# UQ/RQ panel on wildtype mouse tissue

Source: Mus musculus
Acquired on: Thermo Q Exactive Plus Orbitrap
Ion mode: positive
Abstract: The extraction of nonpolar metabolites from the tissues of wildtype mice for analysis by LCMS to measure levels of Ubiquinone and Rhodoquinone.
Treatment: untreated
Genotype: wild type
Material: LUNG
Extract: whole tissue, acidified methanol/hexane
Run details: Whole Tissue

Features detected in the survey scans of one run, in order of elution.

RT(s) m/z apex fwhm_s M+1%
434 813.610 4.7e4 17 -
434 649.442 4.4e4 27 45
434 888.742 3.7e4 4 -
434 671.466 3.5e4 51 -
434 942.729 3.5e4 3 -
434 973.763 3.4e4 6 -
434 916.686 3.4e4 15 -
434 646.623 3.2e4 31 -
434 961.717 3.2e4 5 -
434 648.469 3.0e4 25 -
434 825.575 2.9e4 14 -
434 834.583 2.5e4 17 -
434 755.550 2.5e4 9 -
434 830.642 2.4e4 7 -
434 705.506 2.3e4 6 -
434 787.460 2.3e4 47 -
434 849.582 2.3e4 7 -
434 644.371 2.3e4 27 -
434 833.436 2.9e4 38 -
435 954.726 3.5e4 16 -
435 786.596 3.1e4 18 -
435 968.677 2.3e4 3 -
435 777.581 2.3e4 4 -
435 798.674 2.3e4 12 -
436 955.747 2.7e4 5 -
436 853.594 2.5e4 9 -
437 928.839 3.4e4 7 -
437 769.605 2.4e4 12 -
437 991.750 2.3e4 6 84
437 941.727 5.9e4 23 -
437 967.654 5.6e4 30 -
437 679.465 5.5e4 20 -
437 619.432 5.4e4 66 -
437 677.472 5.2e4 71 -
437 861.625 5.1e4 74 -
437 602.598 4.5e4 98 -
437 837.579 4.5e4 23 -
437 965.726 4.3e4 20 71
437 975.763 4.3e4 24 -
437 814.647 4.3e4 62 -
437 645.454 3.5e4 8 -
437 618.620 3.3e4 38 -
437 793.553 3.3e4 33 -
437 856.638 3.2e4 4 -
437 928.674 3.1e4 5 -
437 851.571 3.0e4 30 -
437 671.475 2.9e4 6 -
437 661.445 2.8e4 15 -
437 658.509 2.8e4 67 -
437 877.622 2.5e4 10 -
437 812.636 2.4e4 12 -
437 655.490 2.4e4 66 -
438 799.570 6.2e4 79 -
438 845.624 5.5e4 14 -
438 731.541 5.5e4 117 -
438 929.675 4.9e4 8 -
438 942.751 4.6e4 10 -
438 785.581 4.5e4 41 -
438 817.591 4.5e4 21 -
438 842.695 4.4e4 20 -
438 864.616 4.2e4 83 -
438 872.745 4.1e4 7 -
438 827.597 3.3e4 21 -
438 829.624 3.3e4 35 -
438 707.470 3.2e4 23 -
438 755.560 3.2e4 9 -
438 818.612 3.2e4 42 -
438 903.650 3.0e4 14 55
438 657.510 2.8e4 15 -
438 796.534 2.6e4 51 -
438 828.629 2.6e4 8 -
438 737.483 2.5e4 15 -
438 981.679 2.5e4 10 -
438 691.485 2.4e4 15 -
438 627.588 2.4e4 4 -
438 797.640 2.3e4 13 -
438 703.501 2.3e4 2 -
440 639.352 4.4e4 14 -
440 651.453 3.2e4 19 -
440 855.614 3.0e4 3 -
440 743.417 2.9e4 20 -
440 993.672 2.7e4 4 -
440 797.523 2.5e4 5 -
440 951.690 6.5e4 11 -
440 652.448 3.9e4 17 -
440 796.643 3.3e4 14 -
440 847.629 3.1e4 31 -
440 775.448 3.1e4 7 -
441 941.748 6.0e4 5 -
441 916.702 2.7e4 7 -
443 862.615 2.3e4 6 -
444 709.505 5.2e4 53 -
444 675.487 2.6e4 4 -
444 755.563 2.4e4 5 -
445 928.697 3.9e4 13 -
447 851.810 4.7e4 9 -
447 901.700 3.3e4 5 -
448 916.721 3.5e4 7 -
448 840.687 3.5e4 45 -
448 859.675 2.9e4 6 -
448 888.761 2.8e4 25 -
448 993.661 2.6e4 6 -
448 627.595 2.4e4 28 -
448 650.446 2.3e4 41 -
448 647.464 5.0e4 9 49
448 813.619 4.3e4 15 -
448 645.453 3.2e4 9 -
448 957.709 3.0e4 25 -
448 955.714 3.0e4 9 -
448 817.591 3.0e4 4 -
448 675.503 2.8e4 6 -
448 969.714 2.8e4 6 -
448 721.491 2.8e4 30 -
448 950.754 2.7e4 8 -
448 723.488 2.7e4 15 -
448 661.445 2.5e4 8 -
448 815.636 2.4e4 7 -
448 877.605 2.3e4 3 -
450 793.550 3.2e4 26 -
450 942.747 3.2e4 5 -
450 971.747 2.8e4 28 -
450 775.447 2.3e4 7 -
452 621.431 5.9e4 12 -
452 949.638 4.4e4 7 -
452 906.649 4.1e4 26 -
452 952.689 4.0e4 28 -
452 797.636 2.3e4 6 -
452 647.473 5.3e4 9 -
452 889.669 5.2e4 7 -
452 616.626 3.7e4 14 -
452 827.608 3.4e4 26 -
452 800.574 3.0e4 37 -
452 963.733 2.7e4 9 -
452 798.673 2.4e4 25 -
452 903.620 2.4e4 5 -
452 796.641 2.4e4 4 -
452 812.633 2.3e4 25 -
453 673.494 3.5e4 9 -
453 961.713 2.9e4 47 -
453 639.337 4.6e4 4 -
453 952.700 3.8e4 13 -
453 859.702 3.5e4 5 -
453 965.712 3.0e4 14 -
453 786.593 3.0e4 4 -
453 788.598 2.9e4 36 67
453 900.687 2.9e4 6 -
453 743.439 2.5e4 12 -
453 749.529 2.3e4 9 -
454 951.678 6.7e4 33 -
454 841.689 6.0e4 49 -
454 882.665 4.4e4 5 -
454 947.729 3.7e4 9 -
454 901.688 3.1e4 9 -
454 657.513 2.4e4 12 -
455 774.436 6.8e4 8 -
455 889.657 5.1e4 5 -
455 811.587 3.7e4 16 -
455 616.592 3.5e4 10 -
455 846.615 2.6e4 5 -
455 968.651 2.6e4 12 -
456 796.665 3.1e4 6 -
456 784.602 2.5e4 9 -
456 874.808 2.3e4 5 -
458 640.585 2.7e4 39 -
458 638.613 3.7e4 39 -
458 906.638 2.8e4 3 -
460 666.643 2.6e4 26 -
460 688.523 2.5e4 15 -
461 696.655 3.6e4 36 -
461 794.623 2.5e4 9 -
461 809.556 2.5e4 5 -
461 659.514 2.4e4 7 -
461 952.703 3.1e4 5 -
462 856.643 2.8e4 13 -
463 677.480 3.3e4 7 -
463 859.699 2.9e4 5 -
463 959.711 2.6e4 14 -
463 851.575 2.4e4 12 -
463 880.600 3.3e4 4 -
463 901.681 3.2e4 6 -
463 840.684 3.2e4 10 -
463 963.728 3.1e4 26 -
463 648.477 2.4e4 3 -
463 666.468 2.4e4 12 -
463 961.706 2.3e4 4 74
464 967.643 3.8e4 6 -
464 757.590 3.6e4 22 -
464 900.662 3.0e4 19 -
464 993.670 3.0e4 24 -
464 890.804 2.7e4 12 -
464 813.618 3.8e4 12 -
464 616.625 3.2e4 8 -
464 942.723 3.2e4 8 -
464 847.632 2.9e4 23 -
464 902.670 2.8e4 23 -
464 916.674 2.6e4 7 -
464 796.664 2.5e4 3 -
464 833.438 2.4e4 8 -
464 888.745 2.4e4 5 -
464 777.574 2.3e4 43 -
464 681.496 2.3e4 29 -
464 707.480 2.3e4 3 -
465 889.654 4.0e4 6 -
465 616.593 3.3e4 7 -
465 874.806 2.5e4 11 -
468 649.440 4.9e4 26 -
468 839.653 4.5e4 7 -
468 949.655 4.1e4 10 -
468 792.547 3.6e4 20 -
468 635.418 3.6e4 10 -
468 797.634 3.0e4 4 -
468 797.547 2.8e4 17 -
468 648.470 2.5e4 15 -
468 821.603 2.5e4 8 -
468 838.621 2.5e4 5 -
468 796.642 2.4e4 3 -
468 605.613 2.4e4 15 -
468 621.433 5.3e4 6 -
468 834.588 2.6e4 22 -
469 947.731 3.8e4 6 -
469 775.447 2.5e4 11 39
469 786.606 2.4e4 8 -
470 783.606 2.9e4 7 -
470 973.745 2.5e4 17 -
471 600.471 2.3e4 79 -
471 735.586 2.4e4 7 -
471 862.622 2.4e4 18 -
472 699.407 4.8e4 7 -
472 947.747 4.3e4 7 -
472 901.688 4.0e4 19 -
472 906.652 3.8e4 15 -
472 829.624 3.6e4 41 -
472 957.714 3.4e4 12 -
472 743.415 3.3e4 14 -
472 965.720 3.3e4 6 -
472 788.601 3.2e4 6 -
472 930.692 2.9e4 9 -
472 825.577 2.6e4 32 -
472 964.742 2.4e4 4 -
472 666.464 2.3e4 10 -
473 818.611 2.8e4 15 -
475 817.615 4.0e4 36 -
475 675.504 3.5e4 28 -
475 840.688 3.2e4 7 -
475 879.757 2.5e4 12 -
476 899.727 6.6e4 20 -
476 647.472 6.6e4 13 -
476 951.687 6.3e4 4 -
476 855.637 6.0e4 29 -
476 621.443 5.9e4 23 -
476 967.653 5.9e4 21 -
476 953.719 5.6e4 44 -
476 949.666 5.4e4 9 72
476 929.696 5.3e4 33 -
476 799.571 5.3e4 37 -
476 813.617 5.2e4 21 -
476 928.712 5.1e4 38 -
476 916.692 4.7e4 15 -
476 616.592 4.4e4 15 28
476 842.695 4.3e4 39 -
476 859.672 4.3e4 25 -
476 872.747 4.3e4 18 30
476 811.597 4.0e4 4 -
476 679.469 3.9e4 7 -
476 837.581 3.9e4 29 -
476 677.472 3.9e4 12 -
476 955.722 3.9e4 14 -
476 775.427 3.8e4 21 -
476 959.713 3.8e4 24 -
476 902.687 3.8e4 21 -
476 721.487 3.7e4 25 -
476 946.729 3.5e4 7 -
476 845.628 3.4e4 7 -
476 727.410 3.4e4 13 -
476 969.717 3.4e4 26 76
476 888.742 3.3e4 13 -
476 786.596 3.3e4 21 -
476 900.674 3.0e4 10 -
476 853.586 3.0e4 11 -
476 723.487 2.9e4 8 -
476 812.632 2.8e4 8 -
476 862.620 2.8e4 6 -
476 661.446 2.8e4 17 -
476 890.643 2.7e4 20 -
476 815.637 2.7e4 15 66
476 703.507 2.7e4 23 -
476 849.599 2.7e4 12 -
476 784.592 2.6e4 20 -
476 672.519 2.4e4 57 -
476 689.487 2.3e4 6 -
476 645.448 3.4e4 39 -
476 810.573 3.1e4 29 -
476 993.656 3.0e4 6 -
476 957.700 2.6e4 22 -
476 755.559 2.5e4 18 -
477 649.440 4.2e4 6 -
477 827.596 3.4e4 29 -
477 761.592 3.2e4 29 -
477 995.678 2.8e4 18 -
477 833.565 2.5e4 6 -
477 796.666 2.4e4 9 -
477 839.651 3.7e4 9 -
477 942.717 3.1e4 7 -
477 701.412 2.8e4 3 -
477 971.743 2.5e4 5 -
478 874.807 2.3e4 5 -
479 969.737 2.8e4 4 -
481 766.522 2.7e4 42 -
481 952.764 4.6e4 7 -
481 851.569 2.4e4 12 -
481 930.876 2.4e4 2 -
481 735.567 2.3e4 10 -
481 927.186 3.9e4 12 -
481 942.738 2.6e4 3 -
481 815.623 2.5e4 4 -
481 753.485 2.4e4 1 -
481 833.578 2.3e4 1 -
481 809.555 2.4e4 9 -
481 723.494 2.3e4 2 -
482 899.718 5.8e4 1 -
482 953.751 4.3e4 2 -
482 910.264 4.1e4 12 -
482 810.561 2.7e4 1 -
482 639.336 5.2e4 2 -
482 872.746 5.2e4 6 -
482 701.397 4.2e4 12 -
482 906.651 4.1e4 10 -
482 967.668 4.1e4 1 -
482 675.500 3.7e4 3 -
482 903.608 2.8e4 1 -
482 800.568 2.7e4 2 -
482 888.747 2.7e4 1 -
482 688.524 2.7e4 9 -
482 751.492 2.4e4 4 -
482 853.594 2.4e4 4 -
482 646.614 2.3e4 1 -
482 707.477 3.4e4 27 -
482 730.552 2.3e4 41 -
482 783.585 2.4e4 1 -
483 928.727 5.0e4 2 -
483 811.585 3.7e4 15 -
483 947.735 3.2e4 2 -
483 775.448 2.7e4 3 -
483 970.747 2.7e4 2 -
483 851.578 2.7e4 2 49
483 706.495 2.5e4 11 -
483 952.802 6.6e4 2 -
483 839.662 4.1e4 5 -
483 928.186 3.6e4 13 -
483 942.725 3.4e4 3 -
483 837.585 3.4e4 2 -
483 890.642 2.9e4 9 -
483 784.590 2.5e4 1 -
483 949.652 3.8e4 4 -
483 953.759 4.9e4 4 -
483 621.431 5.5e4 1 -
483 945.730 4.9e4 39 -
483 969.732 3.7e4 2 50
483 793.548 3.6e4 17 -
483 968.677 3.0e4 1 -
483 705.504 2.8e4 27 -
483 825.583 2.5e4 3 -
483 646.626 2.3e4 1 -
484 910.793 5.8e4 2 -
484 929.186 3.6e4 10 -
484 796.641 3.2e4 7 -
484 818.611 2.5e4 3 -
484 677.480 3.1e4 2 -
484 743.416 2.4e4 3 -
484 735.577 2.3e4 1 -
485 946.727 3.7e4 5 -
485 954.749 2.8e4 3 -
485 929.191 2.5e4 2 -
485 671.468 3.6e4 30 -
485 955.724 3.0e4 1 -
485 888.762 2.6e4 1 -
485 784.586 2.4e4 3 -
485 761.591 2.9e4 4 -
485 621.433 5.3e4 2 -
485 619.432 5.0e4 8 -
485 847.628 3.5e4 16 -
485 631.531 3.0e4 29 -
485 657.513 2.9e4 19 -
485 834.595 2.7e4 2 -
485 903.620 2.7e4 1 -
485 704.512 2.4e4 33 -
486 855.648 6.3e4 2 -
486 647.472 5.5e4 8 -
486 731.416 5.2e4 21 -
486 932.680 4.5e4 53 -
486 785.579 4.5e4 31 -
486 673.488 4.3e4 34 48
486 967.676 4.2e4 1 -
486 699.407 4.1e4 3 -
486 677.475 3.9e4 24 -
486 952.767 3.8e4 4 -
486 843.684 3.5e4 33 -
486 853.591 2.6e4 3 -
486 777.571 2.5e4 6 -
486 929.696 4.9e4 5 -
